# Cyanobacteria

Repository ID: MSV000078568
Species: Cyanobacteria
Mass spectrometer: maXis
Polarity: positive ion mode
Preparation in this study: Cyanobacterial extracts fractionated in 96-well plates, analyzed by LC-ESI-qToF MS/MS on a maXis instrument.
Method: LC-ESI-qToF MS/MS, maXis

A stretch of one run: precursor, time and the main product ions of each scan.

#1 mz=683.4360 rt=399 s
|Peak m/z|int|
|:---|:---|
|121.060|2|
|169.090|2|
|206.129|2|
|226.955|3|
|243.109|2|
|273.165|2|
|288.923|2|
|290.870|2|
|297.115|2|
|342.139|2|
|355.205|2|
|379.176|2|
|404.445|2|
|418.197|2|
|419.183|2|
|438.837|2|
|439.163|2|
|439.208|2|
|443.084|2|
|446.875|2|
|448.880|2|
|463.259|2|
|466.885|2|
|496.591|2|
|547.849|2|
|562.763|2|
|567.068|2|
|614.377|3|
|615.814|2|
|635.312|2|
|639.382|2|
|661.382|2|
|675.815|2|
|679.348|4|
|679.390|2|
|683.433|100|

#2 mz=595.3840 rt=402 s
|Peak m/z|int|
|:---|:---|
|133.988|2|
|159.916|2|
|199.092|3|
|214.114|4|
|226.956|2|
|229.110|2|
|258.287|2|
|259.107|2|
|271.155|2|
|301.150|2|
|303.137|2|
|319.196|2|
|323.220|2|
|327.831|2|
|331.172|3|
|331.209|2|
|334.925|2|
|358.110|2|
|390.884|2|
|467.354|2|
|483.221|2|
|485.289|2|
|509.265|1|
|510.269|2|
|517.945|2|
|526.597|2|
|537.292|2|
|547.164|2|
|548.804|2|
|553.242|2|
|553.865|2|
|560.904|2|
|565.353|2|
|578.877|2|
|592.436|3|
|595.380|100|

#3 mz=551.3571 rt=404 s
|Peak m/z|int|
|:---|:---|
|127.033|5|
|155.066|6|
|186.084|5|
|187.084|5|
|215.085|5|
|239.221|5|
|259.151|5|
|281.908|5|
|297.249|5|
|310.309|6|
|327.164|6|
|332.917|4|
|386.931|5|
|425.222|4|
|441.292|4|
|465.246|11|
|467.244|3|
|512.250|5|
|514.798|4|
|518.009|6|
|527.991|7|
|548.338|4|
|551.354|100|

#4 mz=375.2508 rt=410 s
|Peak m/z|int|
|:---|:---|
|123.032|8|
|145.945|7|
|172.061|7|
|177.089|8|
|197.133|7|
|243.127|6|
|262.130|9|
|273.059|9|
|274.185|7|
|295.155|6|
|297.228|8|
|300.918|7|
|305.900|7|
|307.308|7|
|311.948|8|
|324.968|9|
|350.927|6|
|355.291|11|
|357.083|7|
|372.189|8|
|373.119|7|
|373.158|6|
|373.192|14|
|373.226|5|
|373.255|6|
|375.251|100|

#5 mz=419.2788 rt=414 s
|Peak m/z|int|
|:---|:---|
|114.132|6|
|114.950|7|
|123.045|6|
|145.940|5|
|201.135|6|
|232.936|5|
|245.112|6|
|256.139|5|
|293.143|4|
|308.905|5|
|326.880|5|
|333.135|5|
|349.887|8|
|350.889|5|
|359.207|5|
|387.053|5|
|390.923|5|
|415.211|6|
|416.270|5|
|417.252|4|
|419.276|100|

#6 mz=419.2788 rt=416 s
|Peak m/z|int|
|:---|:---|
|105.072|11|
|115.074|7|
|162.946|8|
|205.104|7|
|217.162|7|
|218.917|7|
|250.891|6|
|283.109|7|
|312.876|7|
|359.170|6|
|359.955|7|
|386.059|6|
|398.920|7|
|419.274|100|

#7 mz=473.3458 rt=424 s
|Peak m/z|int|
|:---|:---|
|102.069|5|
|123.116|4|
|131.087|5|
|135.057|6|
|172.111|6|
|178.945|5|
|187.158|6|
|229.025|6|
|233.107|5|
|236.057|6|
|263.124|6|
|263.867|5|
|272.011|5|
|273.145|4|
|311.254|6|
|357.862|6|
|368.100|5|
|412.236|5|
|414.794|5|
|414.895|6|
|432.225|5|
|459.315|3|
|466.168|7|
|471.110|5|
|471.312|5|
|473.343|100|

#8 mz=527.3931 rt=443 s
|Peak m/z|int|
|:---|:---|
|128.956|5|
|226.945|5|
|283.876|7|
|286.302|6|
|291.166|8|
|300.104|7|
|314.866|5|
|321.172|5|
|322.201|8|
|328.224|7|
|419.297|6|
|447.847|6|
|462.171|6|
|475.747|7|
|481.927|7|
|490.763|6|
|507.271|5|
|509.411|7|
|519.015|6|
|525.196|6|
|525.603|5|
|527.389|100|

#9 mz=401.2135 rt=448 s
|Peak m/z|int|
|:---|:---|
|189.165|7|
|216.901|6|
|260.965|8|
|262.927|8|
|286.817|5|
|302.235|8|
|305.138|8|
|307.856|7|
|317.918|8|
|321.241|9|
|331.164|9|
|332.949|7|
|335.286|7|
|357.851|8|
|359.211|12|
|365.246|8|
|366.235|7|
|399.184|7|
|399.297|20|
|401.210|100|

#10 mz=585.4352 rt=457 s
|Peak m/z|int|
|:---|:---|
|258.895|7|
|294.114|7|
|325.029|9|
|329.230|7|
|342.212|7|
|357.136|8|
|362.928|6|
|376.313|9|
|389.237|7|
|433.856|10|
|447.897|9|
|458.890|7|
|459.846|9|
|482.745|7|
|496.871|8|
|547.015|7|
|585.430|100|

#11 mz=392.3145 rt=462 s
|Peak m/z|int|
|:---|:---|
|94.028|4|
|122.061|4|
|137.076|4|
|150.090|4|
|151.097|4|
|164.107|10|
|165.117|5|
|178.081|4|
|178.118|4|
|179.108|5|
|179.132|4|
|192.134|5|
|195.115|7|
|206.148|4|
|209.148|4|
|220.167|10|
|221.175|43|
|222.179|17|
|223.187|6|
|236.164|13|
|237.168|7|
|238.180|9|
|249.208|4|
|250.176|24|
|251.180|10|
|254.162|4|
|276.191|6|
|290.207|5|
|332.304|4|
|349.092|4|
|350.864|4|
|374.306|17|
|375.303|7|
|390.269|4|
|390.723|4|
|392.315|100|

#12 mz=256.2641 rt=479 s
|Peak m/z|int|
|:---|:---|
|91.052|2|
|101.964|2|
|119.088|2|
|120.906|3|
|127.078|2|
|130.122|3|
|169.979|3|
|186.997|2|
|187.054|2|
|188.024|2|
|213.919|2|
|217.115|2|
|233.045|2|
|237.224|3|
|238.955|2|
|240.262|2|
|256.263|100|

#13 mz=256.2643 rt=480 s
|Peak m/z|int|
|:---|:---|
|123.074|2|
|153.060|2|
|172.869|2|
|178.993|1|
|189.160|1|
|206.877|2|
|207.169|1|
|215.035|2|
|220.214|2|
|220.997|2|
|224.148|2|
|231.036|1|
|232.930|2|
|244.146|2|
|248.752|2|
|256.264|100|

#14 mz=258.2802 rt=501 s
|Peak m/z|int|
|:---|:---|
|111.106|5|
|113.131|4|
|129.081|5|
|130.073|4|
|146.067|5|
|156.176|5|
|178.988|5|
|180.983|4|
|186.918|5|
|188.986|8|
|189.159|5|
|191.009|4|
|207.181|6|
|245.255|5|
|256.187|4|
|256.266|15|
|258.279|100|

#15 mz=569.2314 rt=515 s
|Peak m/z|int|
|:---|:---|
|158.963|5|
|217.103|5|
|226.953|15|
|296.871|3|
|299.190|3|
|323.209|4|
|362.922|9|
|363.929|3|
|366.886|3|
|430.911|3|
|435.168|9|
|437.712|3|
|451.134|4|
|453.267|4|
|484.066|3|
|488.138|3|
|494.557|3|
|529.175|4|
|536.997|5|
|547.489|3|
|549.386|3|
|566.309|3|
|566.877|3|
|567.470|3|
|567.518|4|
|569.230|100|

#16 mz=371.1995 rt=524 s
|Peak m/z|int|
|:---|:---|
|107.967|17|
|124.934|15|
|128.968|19|
|135.057|16|
|153.132|16|
|207.187|15|
|211.050|16|
|213.073|16|
|216.934|15|
|239.206|16|
|239.905|15|
|257.067|16|
|258.275|16|
|263.127|23|
|272.876|15|
|280.270|17|
|285.865|17|
|288.917|24|
|292.986|17|
|301.172|52|
|301.211|17|
|306.897|42|
|319.955|19|
|329.123|15|
|350.268|16|
|351.269|18|
|354.385|16|
|367.276|15|
|368.287|32|
|368.427|28|
|369.133|25|
|369.165|16|
|369.192|23|
|369.255|52|
|369.299|100|
|369.373|61|

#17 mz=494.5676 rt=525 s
|Peak m/z|int|
|:---|:---|
|158.960|2|
|183.174|3|
|183.215|2|
|205.198|3|
|226.953|10|
|270.291|2|
|270.314|2|
|276.938|2|
|288.919|4|
|294.237|3|
|336.219|2|
|337.121|3|
|339.277|2|
|351.222|2|
|357.971|2|
|360.000|2|
|381.322|2|
|392.164|3|
|393.260|2|
|415.224|3|
|424.883|3|
|426.180|2|
|427.023|3|
|430.929|2|
|445.908|3|
|449.340|2|
|453.141|2|
|462.497|2|
|477.346|2|
|492.553|4|
|494.567|100|

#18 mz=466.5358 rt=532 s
|Peak m/z|int|
|:---|:---|
|158.969|3|
|172.113|3|
|180.996|4|
|218.896|3|
|227.966|4|
|242.282|2|
|260.949|3|
|263.123|2|
|274.960|3|
|294.845|2|
|308.079|2|
|353.257|2|
|364.880|3|
|365.154|3|
|379.176|3|
|413.372|2|
|417.205|2|
|423.149|2|
|428.834|2|
|437.296|2|
|449.394|3|
|463.245|2|
|466.534|100|

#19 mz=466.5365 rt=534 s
|Peak m/z|int|
|:---|:---|
|209.079|4|
|242.287|3|
|258.255|4|
|380.250|3|
|393.843|3|
|408.168|3|
|422.723|3|
|426.262|3|
|462.239|3|
|466.535|100|

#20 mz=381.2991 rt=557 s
|Peak m/z|int|
|:---|:---|
|109.100|12|
|127.109|2|
|133.059|3|
|180.087|3|
|226.964|4|
|237.807|5|
|249.110|3|
|281.267|3|
|302.242|3|
|305.785|4|
|327.809|3|
|352.850|3|
|359.921|3|
|363.251|3|
|364.295|3|
|365.325|3|
|378.287|3|
|378.343|3|
|378.386|3|
|378.789|3|
|379.288|3|
|381.298|100|

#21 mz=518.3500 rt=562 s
|Peak m/z|int|
|:---|:---|
|270.319|68|
|323.142|47|
|359.212|49|
|381.300|77|
|448.922|57|
|479.367|59|
|515.354|49|
|516.357|100|
|516.500|38|
|516.810|68|

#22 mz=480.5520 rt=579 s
|Peak m/z|int|
|:---|:---|
|272.944|7|
|278.898|7|
|305.184|7|
|339.149|7|
|439.140|6|
|439.338|6|
|467.716|8|
|478.537|4|
|480.550|100|

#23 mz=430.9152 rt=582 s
|Peak m/z|int|
|:---|:---|
|158.963|9|
|210.910|8|
|226.951|100|
|227.074|23|
|228.076|6|
|294.941|16|
|311.300|9|
|316.114|8|
|334.302|11|
|362.926|23|
|364.926|8|
|389.048|7|
|418.311|8|
|428.311|9|
|429.291|7|
|429.320|19|

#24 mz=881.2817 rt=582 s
|Peak m/z|int|
|:---|:---|
|116.051|6|
|128.144|5|
|172.114|24|
|173.121|3|
|174.119|3|
|183.104|2|
|226.953|7|
|227.069|2|
|267.236|2|
|268.022|8|
|286.035|7|
|306.893|3|
|315.912|2|
|357.060|2|
|360.242|2|
|388.868|3|
|395.173|2|
|397.209|3|
|404.097|2|
|431.910|2|
|471.001|3|
|471.105|100|
|472.108|31|
|473.103|76|
|473.917|2|
|473.988|3|
|474.104|14|
|474.541|2|
|474.806|2|
|475.097|22|
|494.562|2|
|522.599|2|
|664.813|3|
|689.559|2|
|801.741|2|

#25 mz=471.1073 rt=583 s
|Peak m/z|int|
|:---|:---|
|116.052|8|
|117.060|1|
|118.055|1|
|128.144|3|
|148.941|1|
|172.115|16|
|173.117|2|
|207.875|1|
|210.073|1|
|226.966|1|
|243.285|1|
|263.129|1|
|269.038|1|
|286.035|4|
|287.039|1|
|288.032|5|
|294.906|1|
|315.180|1|
|320.217|1|
|328.883|2|
|354.106|1|
|357.154|1|
|388.714|1|
|395.161|2|
|408.308|1|
|413.432|1|
|417.850|1|
|421.263|1|
|450.960|2|
|464.046|1|
|464.758|1|
|467.548|2|
|468.541|6|
|469.384|2|
|469.548|2|
|471.105|100|

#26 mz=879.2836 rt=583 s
|Peak m/z|int|
|:---|:---|
|116.051|3|
|172.114|15|
|173.116|4|
|200.957|2|
|208.077|2|
|219.069|2|
|259.927|2|
|395.160|3|
|470.949|2|
|471.103|100|
|472.107|25|
|473.101|49|
|474.104|12|
|475.101|6|
|522.591|3|

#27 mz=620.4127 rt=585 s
|Peak m/z|int|
|:---|:---|
|136.079|5|
|158.973|4|
|226.955|12|
|234.089|8|
|263.130|4|
|317.211|5|
|329.169|7|
|329.245|6|
|336.255|7|
|358.276|7|
|362.923|5|
|390.270|5|
|432.158|5|
|512.889|5|
|528.942|5|
|576.815|6|
|585.374|5|
|605.274|7|
|609.430|4|
|609.940|5|
|617.421|9|
|617.477|4|
|617.521|5|
|617.934|8|
|618.422|13|
|618.552|6|
|618.909|6|
|620.412|100|

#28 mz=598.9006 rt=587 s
|Peak m/z|int|
|:---|:---|
|226.967|12|
|295.177|12|
|324.983|11|
|362.929|12|
|430.918|9|
|442.866|12|
|447.906|10|
|551.853|11|
|587.384|13|
|595.842|11|
|596.415|10|
|598.900|100|

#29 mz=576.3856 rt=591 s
|Peak m/z|int|
|:---|:---|
|137.072|11|
|179.068|11|
|226.940|10|
|226.961|9|
|252.875|9|
|258.966|10|
|288.924|7|
|373.897|10|
|468.651|12|
|565.401|14|
|573.385|8|
|574.406|17|
|574.467|10|
|576.386|100|

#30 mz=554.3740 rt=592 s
|Peak m/z|int|
|:---|:---|
|133.087|3|
|177.110|3|
|188.101|4|
|226.954|7|
|232.123|4|
|239.166|4|
|242.920|3|
|254.143|3|
|254.285|3|
|287.149|3|
|297.328|4|
|320.870|3|
|328.199|4|
|352.885|3|
|355.885|3|
|417.236|3|
|421.881|3|
|428.258|3|
|481.260|3|
|497.510|3|
|517.448|3|
|518.340|4|
|528.504|3|
|541.643|4|
|543.363|3|
|543.887|3|
|545.294|3|
|551.891|8|
|552.344|5|
|552.394|8|
|554.373|100|

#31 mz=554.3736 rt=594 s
|Peak m/z|int|
|:---|:---|
|226.943|9|
|352.902|9|
|420.892|8|
|473.105|8|
|515.479|8|
|530.169|8|
|543.891|10|
|551.900|9|
|552.392|8|
|554.370|100|

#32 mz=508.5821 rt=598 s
|Peak m/z|int|
|:---|:---|
|166.091|7|
|242.284|6|
|254.267|5|
|270.310|5|
|302.194|5|
|333.204|8|
|375.904|6|
|423.862|6|
|440.134|6|
|471.102|4|
|477.351|10|
|482.837|5|
|492.519|5|
|499.367|8|
|506.556|4|
|508.582|100|

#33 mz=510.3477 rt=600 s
|Peak m/z|int|
|:---|:---|
|217.083|6|
|226.952|5|
|257.262|5|
|262.856|6|
|276.199|6|
|281.875|5|
|288.922|7|
|370.146|5|
|374.794|6|
|375.808|5|
|397.237|7|
|433.401|5|
|442.879|11|
|444.807|5|
|471.099|12|
|471.793|5|
|491.531|5|
|492.550|4|
|499.846|4|
|501.870|6|
|507.334|5|
|508.368|11|
|508.583|100|
|510.346|85|

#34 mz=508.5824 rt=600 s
|Peak m/z|int|
|:---|:---|
|184.886|6|
|206.217|6|
|210.117|7|
|256.298|7|
|270.320|5|
|306.892|6|
|318.795|6|
|330.196|7|
|374.875|6|
|389.166|7|
|411.477|7|
|471.110|5|
|492.555|6|
|506.555|6|
|508.583|100|

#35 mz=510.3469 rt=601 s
|Peak m/z|int|
|:---|:---|
|160.123|6|
|226.950|10|
|240.225|6|
|274.149|6|
|281.137|6|
|284.292|8|
|306.894|7|
|308.890|5|
|347.134|6|
|353.407|9|
|371.184|6|
|375.881|5|
|380.813|5|
|439.104|6|
|446.147|5|
|453.775|5|
|471.107|8|
|492.552|7|
|499.683|9|
|500.908|6|
|508.581|100|
|508.711|5|
|510.341|68|

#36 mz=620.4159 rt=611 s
|Peak m/z|int|
|:---|:---|
|90.978|18|
|226.970|19|
|236.970|19|
|252.878|18|
|263.133|24|
|311.302|18|
|401.298|21|
|415.191|20|
|461.232|56|
|473.231|20|
|475.250|19|
|493.253|21|
|502.892|19|
|507.074|21|
|515.300|20|
|518.259|20|
|519.297|24|
|522.601|37|
|523.246|18|
|533.257|28|
|538.548|18|
|543.070|19|
|547.285|34|
|561.283|100|
|562.294|31|
|563.288|19|
|566.888|21|
|575.257|20|
|578.275|19|
|581.472|22|
|593.270|40|
|593.309|20|
|595.332|18|
|618.426|21|
|618.484|18|
|620.415|18|

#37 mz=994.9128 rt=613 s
|Peak m/z|int|
|:---|:---|
|158.959|5|
|226.950|17|
|242.923|7|
|243.960|6|
|244.940|5|
|294.939|5|
|362.919|8|
|430.919|4|
|443.318|6|
|456.838|7|
|459.855|6|
|465.214|6|
|466.546|5|
|484.290|7|
|488.834|5|
|522.594|100|
|522.754|6|
|523.131|6|
|523.514|5|
|523.599|41|
|524.602|14|
|524.844|6|
|525.612|7|
|527.328|5|
|529.267|7|
|634.835|5|
|643.289|5|
|676.855|6|
|726.785|6|
|796.777|5|
|911.009|5|
|924.721|6|
|953.165|5|

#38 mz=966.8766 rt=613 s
|Peak m/z|int|
|:---|:---|
|157.077|4|
|158.961|6|
|184.888|4|
|225.880|5|
|226.947|5|
|243.935|5|
|289.118|5|
|293.766|4|
|294.934|5|
|310.831|5|
|323.743|8|
|362.925|9|
|456.859|7|
|494.565|100|
|495.298|46|
|495.569|57|
|496.303|21|
|496.570|8|
|497.304|4|
|497.338|5|
|498.903|9|
|511.556|5|
|513.336|6|
|536.269|6|
|536.352|5|
|663.844|7|
|692.745|4|
|742.314|6|
|744.784|5|
|776.748|4|
|799.815|7|
|827.725|5|
|896.959|4|
|899.751|4|
|903.336|5|
|966.868|8|

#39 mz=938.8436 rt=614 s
|Peak m/z|int|
|:---|:---|
|158.962|10|
|221.134|8|
|226.952|18|
|268.957|7|
|306.893|7|
|334.812|7|
|362.926|11|
|463.335|7|
|465.278|6|
|466.455|6|
|466.532|100|
|466.653|6|
|467.538|59|
|468.542|26|
|469.232|7|
|470.651|6|
|493.721|6|
|495.306|9|
|496.291|9|
|498.883|6|
|510.769|7|
|511.279|6|
|523.373|6|
|529.190|6|
|566.911|7|
|584.777|5|
|594.822|7|
|643.283|6|
|644.320|7|
|684.525|7|
|760.839|6|
|777.758|7|
|821.022|7|
|842.796|6|
|860.797|6|
|938.857|6|

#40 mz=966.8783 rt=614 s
|Peak m/z|int|
|:---|:---|
|158.960|8|
|226.952|14|
|227.954|5|
|240.966|5|
|262.130|5|
|288.923|5|
|362.915|3|
|370.050|5|
|423.124|5|
|430.915|5|
|467.526|5|
|471.256|8|
|473.086|5|
|477.333|5|
|492.550|7|
|494.146|5|
|494.399|5|
|494.566|100|
|494.651|5|
|494.717|5|
|495.299|57|
|495.569|35|
|496.305|6|
|496.372|7|
|496.573|20|
|497.292|9|
|497.585|5|
|522.594|4|
|533.856|5|
|562.819|5|
|601.300|5|
|696.792|4|
|721.082|5|
|826.821|6|
|864.761|5|
|966.874|7|
